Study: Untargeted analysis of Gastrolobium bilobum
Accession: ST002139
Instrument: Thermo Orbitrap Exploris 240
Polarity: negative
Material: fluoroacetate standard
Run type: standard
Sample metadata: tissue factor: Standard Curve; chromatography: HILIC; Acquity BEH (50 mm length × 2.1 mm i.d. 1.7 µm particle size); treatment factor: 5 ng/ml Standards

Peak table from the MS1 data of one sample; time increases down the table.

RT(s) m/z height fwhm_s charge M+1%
129 182.980 4.4e4 2 - -
129 203.074 2.8e4 7 - -
129 79.018 4.3e4 11 - -
129 404.846 2.8e4 5 - -
129 479.869 2.6e4 1 - -
129 227.059 5.2e4 5 - -
129 463.881 2.9e4 4 - -
129 100.905 5.1e4 2 - -
129 161.046 4.0e4 13 - -
129 161.885 2.5e4 1 - -
129 332.922 9.2e4 17 - -
129 275.906 3.0e4 1 - -
129 84.991 2.3e4 1 - -
129 230.970 3.6e4 4 - -
129 159.869 3.6e4 8 - -
129 144.894 3.0e4 5 - -
129 271.166 2.7e4 6 - -
129 121.039 2.9e4 3 - -
129 510.882 2.6e4 1 - -
129 317.112 2.5e4 4 - -
130 68.996 7.8e4 3 - -
130 182.999 4.8e4 6 - -
130 98.972 2.9e4 4 - -
130 157.012 3.4e4 3 - -
130 316.875 7.3e4 10 - -
130 343.894 3.0e4 4 - -
130 357.878 2.4e4 2 - -
130 159.887 3.1e4 5 - -
130 112.015 3.0e4 4 - -
130 546.839 2.5e4 2 - -
130 174.002 4.4e4 12 - -
130 318.872 3.0e4 7 - -
130 233.930 2.8e4 2 - -
130 236.759 2.8e4 4 - -
130 118.016 2.5e4 2 - -
130 411.881 5.7e4 10 - -
130 453.926 2.7e4 2 - -
131 322.914 4.3e4 11 - -
131 387.115 6.2e4 2 - -
131 159.869 2.8e4 2 - -
131 332.869 2.7e4 3 - -
131 256.921 2.7e4 5 - -
131 176.817 2.6e4 5 - -
131 297.924 2.4e4 5 - -
131 446.906 3.2e4 4 - -
131 96.970 3.4e4 4 - -
131 452.850 3.9e4 7 - -
131 144.923 3.5e4 5 - -
131 147.019 3.2e4 3 - -
131 96.020 3.1e4 4 - -
131 254.926 4.0e4 6 - -
131 262.976 2.8e4 4 - -
132 119.947 6.0e4 6 - -
132 275.906 2.8e4 1 - -
132 102.957 9.9e4 21 - -
132 68.014 2.3e4 1 - -
132 68.996 7.3e4 2 - -
132 100.905 5.0e4 3 - -
132 532.867 2.4e4 1 - -
132 342.877 3.8e4 13 - -
132 191.932 3.6e4 3 - -
132 248.952 3.0e4 2 - -
132 129.936 2.8e4 2 - -
132 232.944 4.8e4 2 - -
133 84.991 2.9e4 3 - -
133 203.074 2.9e4 4 - -
133 456.862 2.7e4 1 - -
133 187.861 2.5e4 2 - -
134 157.012 3.3e4 2 - -
134 184.984 3.2e4 3 - -
134 310.931 6.2e4 12 - -
134 227.062 3.1e4 1 - -
134 203.075 2.8e4 8 - -
134 168.989 4.0e4 2 - -
134 236.759 3.1e4 1 - -
134 532.866 2.6e4 1 - -
134 163.025 2.4e4 1 - -
134 346.979 2.4e4 2 - -
134 132.992 2.4e5 21 - -
134 227.060 5.2e4 4 - -
134 275.906 2.8e4 1 - -
134 271.166 2.4e4 1 - -
134 68.002 9.9e4 4 - -
134 100.905 4.2e4 2 - -
134 134.035 3.3e4 1 - -
134 456.862 2.5e4 1 - -
134 308.916 2.4e4 1 - -
135 197.963 2.5e5 20 - -
135 68.996 6.9e4 1 - -
135 207.051 5.4e4 2 - -
135 164.957 4.9e4 6 - -
135 238.870 3.2e4 6 - -
135 332.870 4.0e4 4 - -
135 129.936 3.1e4 2 - -
135 114.990 2.9e4 7 - -
135 191.932 2.9e4 2 - -
135 400.857 2.8e4 1 - -
135 294.953 2.5e4 1 - -
135 227.053 4.8e4 3 - -
135 68.996 6.2e4 1 - -
135 254.926 4.2e4 3 - -
135 134.035 2.6e4 2 - -
135 96.970 4.6e4 8 - -
135 210.884 2.7e4 2 - -
136 386.860 4.4e4 4 - -
136 121.039 3.7e4 7 - -
136 446.906 3.1e4 2 - -
136 112.015 2.7e4 1 - -
136 240.929 2.4e4 3 - -
136 184.984 2.8e4 2 - -
136 190.843 3.9e4 12 - -
136 142.982 3.7e4 5 - -
136 327.906 4.3e4 6 - -
136 176.817 3.1e4 2 - -
136 532.866 3.0e4 4 - -
136 236.830 2.8e4 2 - -
136 96.020 3.7e4 3 - -
136 82.029 3.0e4 3 - -
136 144.992 2.8e4 1 - -
137 68.996 7.7e4 2 - -
137 452.850 2.9e4 3 - -
137 271.166 2.6e4 1 - -
137 464.879 6.7e4 10 - -
137 240.871 3.6e4 9 - -
137 66.010 8.6e4 8 - -
137 227.057 5.6e4 4 - -
137 363.876 3.2e4 1 - -
137 144.977 3.1e4 4 - -
137 412.865 2.6e4 3 - -
137 101.981 4.5e4 10 - -
137 129.936 2.5e4 3 - -
138 344.878 2.7e4 2 - -
138 346.979 2.4e4 1 - -
138 236.759 2.7e4 1 - -
138 161.885 3.4e4 2 - -
138 275.906 3.1e4 6 - -
138 162.839 6.2e4 5 - -
138 343.894 3.8e4 9 - -
138 112.015 2.5e4 1 - -
138 472.834 9.5e4 6 - -
138 100.905 5.5e4 2 - -
138 540.822 4.7e4 6 - -
139 226.966 2.7e4 2 - -
139 191.932 3.8e4 2 - -
139 199.007 2.9e4 7 - -
139 456.862 3.4e4 1 - -
139 340.836 3.1e4 3 - -
139 400.910 2.4e4 2 - -
139 386.841 8.3e4 5 - -
139 248.887 5.1e4 7 - -
139 404.847 4.3e4 5 - -
139 326.830 2.5e4 2 - -
139 458.860 2.4e4 2 - -
139 264.882 3.0e4 2 - -
139 80.002 4.8e4 2 - -
140 135.042 3.8e4 3 - -
140 392.896 3.5e4 1 - -
140 408.824 4.8e4 7 - -
140 256.921 3.7e4 1 - -
140 96.020 3.7e4 2 - -
140 203.075 2.6e4 4 - -
140 57.976 3.5e4 1 - -
140 242.944 9.3e4 8 - -
140 68.996 7.1e4 1 - -
140 182.978 6.2e4 23 - -
140 344.878 3.2e4 2 - -
140 311.169 2.4e4 1 - -
140 144.992 2.4e4 2 - -
140 398.887 6.7e4 3 - -
140 88.004 2.5e4 3 - -
140 160.842 6.7e4 5 - -
140 112.999 4.0e4 12 - -
140 542.821 5.9e4 5 - -
140 126.881 5.1e4 2 - -
140 318.874 3.6e4 2 - -
140 138.907 2.5e4 2 - -
141 388.874 3.4e4 6 - -
141 227.054 4.3e4 1 - -
141 262.976 2.5e4 2 - -
141 330.899 8.8e4 3 - -
141 191.932 3.9e4 1 - -
141 170.871 1.7e5 5 - -
141 396.891 1.4e5 10 - -
141 68.996 7.3e4 1 - -
141 544.820 4.5e4 4 - -
141 189.858 3.5e4 5 - -
141 320.887 3.4e4 5 - -
141 172.868 1.4e5 3 - -
141 262.912 1.1e5 5 - -
141 187.861 5.9e4 4 - -
141 128.878 4.0e4 1 - -
141 199.887 3.0e4 3 - -
141 163.025 2.4e4 2 - -
141 226.909 5.6e4 2 - -
141 335.891 4.2e4 2 - -
141 237.871 3.0e4 4 - -
141 198.922 3.0e4 2 - -
141 203.075 2.6e4 1 - -
142 130.940 1.2e5 1 - -
142 388.842 1.0e5 4 - -
